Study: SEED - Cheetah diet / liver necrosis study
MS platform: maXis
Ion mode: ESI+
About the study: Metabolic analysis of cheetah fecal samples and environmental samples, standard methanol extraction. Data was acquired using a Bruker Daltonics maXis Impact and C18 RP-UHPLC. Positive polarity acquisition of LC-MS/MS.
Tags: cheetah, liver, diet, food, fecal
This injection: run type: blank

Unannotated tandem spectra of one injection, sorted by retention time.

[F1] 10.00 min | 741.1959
m/z,Relative intensity
73.048,7
147.065,22
149.045,41
167.056,25
207.034,10
221.084,18
225.043,20
239.095,27
266.998,7
281.051,46
282.050,19
285.011,7
299.062,100
300.064,34
301.059,19
326.964,9
341.020,22
342.020,12
344.975,10
345.976,6
355.068,18
356.070,8
359.028,55
360.027,13
361.028,11
415.038,31
416.036,16
429.089,14

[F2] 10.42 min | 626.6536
m/z,Relative intensity
190.902,8
191.901,4
268.998,4
290.934,6
299.061,4
331.953,6
332.962,6
394.978,4
415.970,6
477.988,5
540.005,6
541.008,15
542.014,7
559.018,5
623.033,100
624.034,80
625.032,8

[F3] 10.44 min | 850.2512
m/z,Relative intensity
167.054,4
223.064,18
224.064,5
225.043,8
267.000,8
281.052,12
282.057,5
285.011,12
286.011,5
297.083,11
299.062,28
300.059,6
341.018,13
355.070,100
356.070,40
357.071,15
359.029,22
360.031,9
361.029,5
371.101,34
372.101,12
373.094,8
415.040,5
429.090,21
430.092,8
431.091,5
445.120,12
446.121,6

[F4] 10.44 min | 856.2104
m/z,Relative intensity
149.045,3
223.063,4
224.064,4
225.060,4
268.003,3
281.055,4
283.053,3
285.015,3
299.066,11
300.064,8
341.017,3
343.017,3
355.069,21
356.069,13
357.068,26
358.067,12
359.030,7
359.063,5
360.029,6
361.028,9
362.029,3
371.101,8
372.097,7
373.102,6
431.088,5
432.088,4
445.118,3
856.208,100

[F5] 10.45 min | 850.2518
m/z,Relative intensity
73.047,6
149.045,5
223.063,22
224.063,6
225.043,7
267.003,5
281.051,17
285.009,17
297.083,6
299.064,29
300.067,6
341.017,15
342.025,6
355.070,100
356.071,32
357.068,12
359.028,21
360.029,11
361.027,6
371.099,38
372.101,14
373.090,8
374.101,5
429.088,23
430.089,9
431.086,8
445.119,8
446.122,6

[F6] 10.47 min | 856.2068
m/z,Relative intensity
167.056,8
190.900,12
223.067,11
224.061,7
267.007,6
285.012,8
287.008,5
299.063,10
300.066,5
301.052,9
341.019,9
355.069,31
356.070,20
357.069,25
358.068,27
359.024,9
359.074,10
361.025,15
371.099,8
372.104,7
374.098,10
375.099,9
429.084,6
430.083,6
431.092,7
856.210,100

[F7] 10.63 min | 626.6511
m/z,Relative intensity
190.903,9
191.900,6
355.071,7
375.969,5
401.137,8
457.989,5
477.987,9
541.011,20
560.030,6
622.028,7
623.030,100
624.034,85
625.027,10

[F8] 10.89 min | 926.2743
m/z,Relative intensity
73.047,5
167.054,4
223.064,22
224.062,4
281.050,13
285.012,9
297.083,7
299.062,31
301.056,4
341.017,22
342.023,5
343.019,4
355.071,100
356.072,32
357.069,23
359.029,22
360.025,4
361.026,6
371.100,45
372.100,21
373.097,10
415.037,6
429.087,25
430.091,13
431.087,10
445.114,9
446.121,7
503.105,4

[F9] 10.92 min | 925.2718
m/z,Relative intensity
147.066,5
149.044,6
223.064,23
225.043,8
239.094,6
281.050,16
285.011,13
297.080,10
299.062,26
300.062,8
341.018,10
342.017,6
355.071,100
356.070,36
357.069,23
359.029,41
360.030,11
361.027,8
371.102,42
372.101,19
373.094,11
429.086,26
430.090,16
431.092,12
445.119,21
446.123,11
447.120,4
922.016,12

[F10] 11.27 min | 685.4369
m/z,Relative intensity
80.948,1
685.436,100

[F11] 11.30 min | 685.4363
m/z,Relative intensity
683.445,1
685.436,100

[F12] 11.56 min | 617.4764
m/z,Relative intensity
393.971,5
413.975,3
415.962,3
416.967,4
475.997,5
477.995,10
540.007,15
558.012,4
559.517,100
560.520,35
561.524,8
562.531,3
615.407,4
615.575,12

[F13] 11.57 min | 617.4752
m/z,Relative intensity
80.947,4
292.923,3
351.959,3
353.962,6
393.973,6
395.969,3
413.977,6
475.984,3
477.991,6
540.005,14
558.024,11
559.519,100
560.523,46
561.524,6
615.587,8

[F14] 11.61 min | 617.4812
m/z,Relative intensity
158.964,11
331.956,9
391.970,7
393.971,10
415.973,9
455.992,14
475.990,13
477.992,12
540.008,50
558.024,12
559.520,100
560.525,32
561.516,7
615.580,29

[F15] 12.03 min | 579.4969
m/z,Relative intensity
80.948,11
208.894,5
216.920,12
218.924,5
577.405,8
579.494,100

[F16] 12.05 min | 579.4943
m/z,Relative intensity
80.946,8
90.978,14
107.967,7
148.934,7
216.917,7
218.918,7
576.439,6
579.496,100
